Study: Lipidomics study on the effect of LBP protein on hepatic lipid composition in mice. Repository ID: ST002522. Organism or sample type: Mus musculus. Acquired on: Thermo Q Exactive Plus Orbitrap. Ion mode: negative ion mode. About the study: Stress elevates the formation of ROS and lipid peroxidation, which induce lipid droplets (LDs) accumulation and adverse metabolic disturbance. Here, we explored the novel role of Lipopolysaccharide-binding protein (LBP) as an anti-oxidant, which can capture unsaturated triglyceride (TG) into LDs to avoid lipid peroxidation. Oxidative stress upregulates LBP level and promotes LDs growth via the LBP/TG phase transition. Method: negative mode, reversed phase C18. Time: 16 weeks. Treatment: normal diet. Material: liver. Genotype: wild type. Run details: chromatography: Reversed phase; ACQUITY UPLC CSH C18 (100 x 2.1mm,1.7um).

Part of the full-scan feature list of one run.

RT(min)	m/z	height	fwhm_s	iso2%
18.31	214.9884	4.8e4	29	-
18.31	251.9807	4.5e4	55	-
18.33	221.8405	2.1e5	138	-
18.33	415.8333	4.7e4	44	-
18.33	416.0426	3.8e4	40	-
18.36	367.2419	4.2e4	42	-
18.38	265.8490	7.1e4	116	-
18.38	229.1789	3.8e4	103	-
18.38	439.7813	3.7e4	15	-
18.40	403.2616	8.5e4	82	-
18.40	248.0547	4.8e4	146	-
18.40	308.8678	4.0e4	23	-
18.40	209.1165	3.8e4	45	-
18.43	279.1599	4.5e4	13	-
18.43	207.1008	3.9e4	93	-
18.45	246.8525	4.6e4	40	-
18.47	223.9764	6.3e4	226	-
18.47	325.1821	5.0e4	180	-
18.47	436.6461	4.1e4	15	-
18.50	244.8175	4.6e4	118	-
18.50	231.1221	4.1e4	105	-
18.50	325.2362	3.8e4	62	-
18.52	416.8440	6.7e4	165	-
18.52	346.7081	4.1e4	91	-
18.52	334.9535	4.0e4	75	-
18.52	310.7509	3.8e4	13	-
18.52	273.9165	3.7e4	18	-
18.56	318.9349	4.1e4	52	-
18.56	497.1645	4.0e4	95	-
18.56	267.1502	3.9e4	147	-
18.59	257.8173	2.4e5	112	-
18.59	325.1013	9.1e4	138	-
18.59	243.0856	5.1e4	310	-
18.59	324.2521	4.4e4	113	-
18.59	245.1013	3.9e4	120	-
18.61	255.8203	2.7e5	103	-
18.61	227.8924	1.0e5	149	-
18.61	985.6294	4.0e4	48	-
18.63	259.8143	1.0e5	75	-
18.63	308.9058	4.9e4	138	-
18.63	594.1638	4.9e4	104	-
18.63	281.2102	4.1e4	62	-
18.63	269.8394	3.9e4	48	-
18.66	299.2206	4.6e4	225	-
18.66	342.0051	4.1e4	126	-
18.68	390.9042	6.3e4	121	-
18.70	267.1419	1.4e5	146	-
18.70	313.8363	6.2e4	71	-
18.70	214.9923	5.3e4	43	-
18.70	517.1085	5.0e4	70	-
18.70	256.7700	4.2e4	27	-
18.70	288.8993	3.9e4	40	-
18.72	378.2732	4.6e4	220	-
18.75	323.1043	2.5e5	165	-
18.75	271.1534	3.8e4	26	-
18.77	317.9245	5.4e4	118	-
18.77	262.1359	4.0e4	82	-
18.79	347.7554	7.7e4	63	-
18.79	805.6185	3.8e4	10	-
18.79	588.0347	3.7e4	25	-
18.82	301.8610	8.5e4	93	-
18.82	420.8383	7.9e4	58	-
18.82	334.1365	6.5e4	107	-
18.82	253.1791	4.0e4	23	-
18.82	203.0079	3.9e4	26	-
18.84	216.0048	1.6e5	33	-
18.84	205.9864	5.5e4	150	-
18.84	200.9383	4.2e4	110	-
18.86	350.1231	1.4e5	162	-
18.89	522.1920	1.1e5	192	-
18.89	271.9194	9.8e4	139	-
18.89	469.6196	4.9e4	70	-
18.89	939.6242	4.7e4	60	-
18.91	415.0395	1.8e5	149	-
18.91	377.2703	1.7e5	281	-
18.91	498.0967	5.6e4	66	-
18.91	418.0689	5.2e4	44	-
18.91	608.1896	5.0e4	105	-
18.91	268.7992	4.0e4	90	-
18.93	502.1346	3.1e5	148	-
18.93	473.6118	2.2e5	18	-
18.93	254.7729	1.9e5	135	-
18.93	344.8828	1.5e5	95	-
18.93	204.9386	1.4e5	244	-
18.93	341.9199	1.2e5	110	-
18.93	536.1497	1.1e5	92	-
18.93	201.8003	7.1e4	67	-
18.93	215.0647	6.2e4	47	-
18.93	515.1117	5.7e4	74	-
18.93	606.1920	5.6e4	75	-
18.93	391.7992	5.4e4	89	-
18.93	564.1445	5.1e4	25	-
18.93	333.9362	4.0e4	39	-
18.96	459.3240	2.6e5	200	-
18.96	584.0416	1.7e5	100	84
18.96	352.8512	8.0e4	95	-
18.96	383.6737	7.8e4	11	-
18.96	402.6858	6.8e4	33	-
18.96	389.8023	6.3e4	100	-
18.96	348.8761	6.1e4	51	-
18.96	310.7507	5.2e4	39	-
18.96	538.1473	4.6e4	66	-
18.96	312.8684	4.4e4	44	-
18.96	405.2649	4.3e4	12	-
18.96	254.8155	3.7e4	77	-
18.98	216.0049	1.6e5	38	-
18.98	745.4800	1.5e5	138	-
18.98	213.0135	9.6e4	54	-
18.98	490.1097	6.5e4	74	-
18.98	242.8962	5.5e4	100	-
18.98	590.1795	4.8e4	123	-
18.98	296.2292	4.6e4	25	-
18.98	324.9248	4.2e4	19	-
18.98	301.5424	4.1e4	8	-
18.98	535.7892	4.0e4	26	-
18.98	331.1740	3.9e4	38	-
19.00	297.8671	2.3e5	112	-
19.00	298.8527	2.2e5	161	-
19.00	346.8796	1.7e5	101	-
19.00	291.7387	1.5e5	21	-
19.00	534.1526	1.2e5	67	-
19.00	506.3323	1.0e5	25	-
19.00	218.8152	9.9e4	21	-
19.00	220.8123	9.5e4	23	-
19.00	436.8179	8.2e4	22	-
19.00	356.9084	7.6e4	120	-
19.00	499.8276	5.7e4	105	-
19.00	355.9354	5.2e4	128	-
19.00	596.1612	5.0e4	123	-
19.00	616.2208	5.0e4	73	-
19.00	438.8145	4.7e4	40	-
19.00	587.2354	3.8e4	6	-
19.00	377.6843	3.8e4	41	-
19.02	699.4739	1.1e5	139	-
19.02	506.1281	8.1e4	124	-
19.02	223.8839	6.8e4	100	-
19.05	299.8641	2.0e5	122	-
19.05	389.8412	5.8e4	93	-
19.05	310.9032	5.4e4	80	-
19.05	366.9031	5.2e4	79	-
19.05	255.1219	5.2e4	148	-
19.05	324.1076	4.2e4	153	-
19.07	246.8525	4.0e4	37	-
19.09	512.1631	1.7e5	154	-
19.09	266.9665	7.5e4	130	-
19.09	206.9407	6.6e4	161	-
19.09	253.1062	4.1e4	92	-
19.12	318.7351	1.3e5	21	-
19.12	221.9009	7.4e4	156	-
19.12	299.7703	6.5e4	79	-
19.12	480.1616	4.0e4	30	-
19.12	484.8315	3.9e4	10	-
19.14	514.1598	9.6e4	148	-
19.14	202.9379	8.4e4	234	-
19.14	259.1167	4.4e4	19	-
19.16	505.1338	9.1e4	116	-
19.16	405.0780	4.0e4	53	-
19.18	341.1944	4.1e4	16	-
19.21	233.9129	4.3e4	134	-
19.23	307.8959	1.2e5	131	-
19.23	334.7557	7.8e4	130	-
19.23	700.4776	6.2e4	78	-
19.23	278.8275	5.7e4	170	-
19.23	266.0193	5.5e4	12	-
19.23	307.8021	4.2e4	110	-
19.25	504.1313	2.5e5	141	-
19.25	231.9160	2.4e5	133	-
19.25	263.8876	1.2e5	130	-
19.25	297.7733	8.6e4	112	-
19.25	361.8701	6.5e4	161	-
19.25	339.1977	5.4e4	164	-
19.25	237.9522	4.0e4	18	-
19.25	405.2653	3.8e4	19	-
19.27	311.8254	8.4e4	115	-
19.27	399.8697	6.8e4	97	-
19.27	253.9995	5.9e4	104	-
19.27	495.3003	4.8e4	167	-
19.27	434.8901	4.5e4	107	-
19.30	205.8379	2.7e5	123	-
19.30	332.0156	4.9e4	113	-
19.32	266.1496	3.4e5	195	-
19.32	354.9116	7.5e4	149	-
19.32	535.1553	5.0e4	49	-
19.34	505.3293	2.3e5	187	-
19.34	513.1656	6.6e4	15	-
19.34	675.9762	5.1e4	92	-
19.34	939.6251	4.7e4	34	-
19.37	219.8898	1.9e5	118	-
19.37	544.1810	1.3e5	87	-
19.37	396.9582	4.4e4	96	-
19.37	303.1428	4.2e4	146	-
19.37	219.8606	4.2e4	111	-
19.37	516.1862	4.2e4	127	-
19.37	292.0426	4.0e4	109	-
19.39	241.9446	1.8e5	148	-
19.39	217.8636	1.7e5	124	-
19.39	321.8540	1.5e5	120	-
19.39	546.1784	8.1e4	68	-
19.39	215.0643	5.7e4	56	-
19.39	252.9145	5.6e4	89	-
